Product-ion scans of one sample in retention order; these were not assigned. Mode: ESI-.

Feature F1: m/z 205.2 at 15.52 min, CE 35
205.4 33
186.9 21
184.9 13
184.2 84
176.4 26
165.1 23
164.3 78
162.2 11
161.5 16
160.3 85
158.0 14
149.3 11
146.0 74
144.2 22
140.2 51
136.2 16
120.4 100
116.3 63

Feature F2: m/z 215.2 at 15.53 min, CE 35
194.3 23
174.5 11
157.2 14
156.3 100
155.3 43
154.3 71
128.1 17

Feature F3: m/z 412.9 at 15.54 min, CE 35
392.4 79
372.5 72
364.4 16
352.5 100
344.4 17
332.4 75
328.4 13
326.3 21
324.4 16
322.6 33
312.5 35
309.9 20
308.4 20
306.5 41
304.5 22
288.4 16
268.4 15
248.4 11
246.6 11
240.2 11
228.3 14
174.4 11

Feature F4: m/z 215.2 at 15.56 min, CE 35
196.6 8
195.2 4
194.4 13
170.4 9
166.4 15
157.3 23
156.4 78
155.3 52
154.2 100

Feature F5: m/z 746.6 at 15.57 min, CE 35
746.5 48
726.8 11
706.8 18
686.6 19
626.6 20
602.6 22
586.7 13
562.6 10
560.6 22
507.9 10
482.5 13
474.3 15
462.6 21
452.4 9
434.4 10
431.3 12
362.6 11
354.1 9
282.7 34
281.6 15
280.7 11
254.5 100

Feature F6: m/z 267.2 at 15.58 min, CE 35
267.3 25
246.4 100
238.6 16
227.3 10
226.3 69
222.4 15
218.3 23
216.5 36
206.3 51
199.6 9
198.2 39
189.1 26
182.4 33
178.4 45
164.4 9
162.4 21
156.4 20
136.2 21
134.1 28
126.3 9
122.1 10
116.3 27

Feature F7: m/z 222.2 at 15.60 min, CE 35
206.6 15
201.4 34
194.1 34
193.4 73
181.5 29
179.4 54
177.7 100
173.3 22
161.4 37
145.2 17
137.7 20
136.0 66

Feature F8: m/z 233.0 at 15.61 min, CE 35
212.4 60
204.5 79
203.9 14
192.4 35
189.2 12
188.2 26
186.7 42
186.2 100
172.4 47
166.5 63
144.2 14
116.3 56

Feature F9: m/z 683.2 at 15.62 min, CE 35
642.6 73
622.5 79
582.6 81
562.5 60
522.5 46
518.5 51
514.6 86
502.4 73
498.5 76
496.5 59
458.4 100
454.4 56
438.3 78
408.1 68
406.4 92
390.5 54
386.3 60
382.3 46
370.2 43
348.4 57
306.2 43
304.5 67

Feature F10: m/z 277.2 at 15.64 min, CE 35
257.2 4
256.6 69
248.4 23
236.4 28
234.4 16
232.6 23
228.6 24
217.9 5
216.4 42
212.4 36
208.5 13
196.8 6
193.5 4
192.4 100
190.4 5
187.9 12
184.3 5
172.5 14
168.3 16
141.9 6

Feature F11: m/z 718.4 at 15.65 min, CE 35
718.1 33
678.6 5
598.7 5
579.5 4
548.5 6
506.5 7
480.6 7
474.0 5
464.3 6
458.3 5
454.4 7
452.4 7
450.4 8
421.6 8
404.4 5
403.5 4
367.9 11
330.4 6
255.7 19
254.6 100

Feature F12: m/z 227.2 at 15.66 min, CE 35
208.4 14
207.1 6
206.2 59
198.5 13
186.3 42
182.4 13
178.4 17
166.3 10
163.2 13
162.4 100
160.3 16
158.4 11
142.3 60
140.3 22
118.3 8
114.4 11

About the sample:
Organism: Mus musculus
Mass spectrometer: ABI Sciex 5500 QTrap
Study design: Lipidomics of mouse embryonic lenses at E18.5 comparing Gpx4 knockout with wild type to test how GPX4 loss affects phospholipids and oxidized phospholipids. Four pooled lens samples per genotype were each acquired with three scan types.
Time: embryonic day 18.5
Material: embryonic eye lens
Method: EMS with IDA, negative mode, C18
Genotype: Gpx4 knockout
Sample: sample source: Eye lens tissue
Project: Deficiency in glutathione peroxidase 4 (GPX4) results in abnormal lens development and newborn cataract
Accession: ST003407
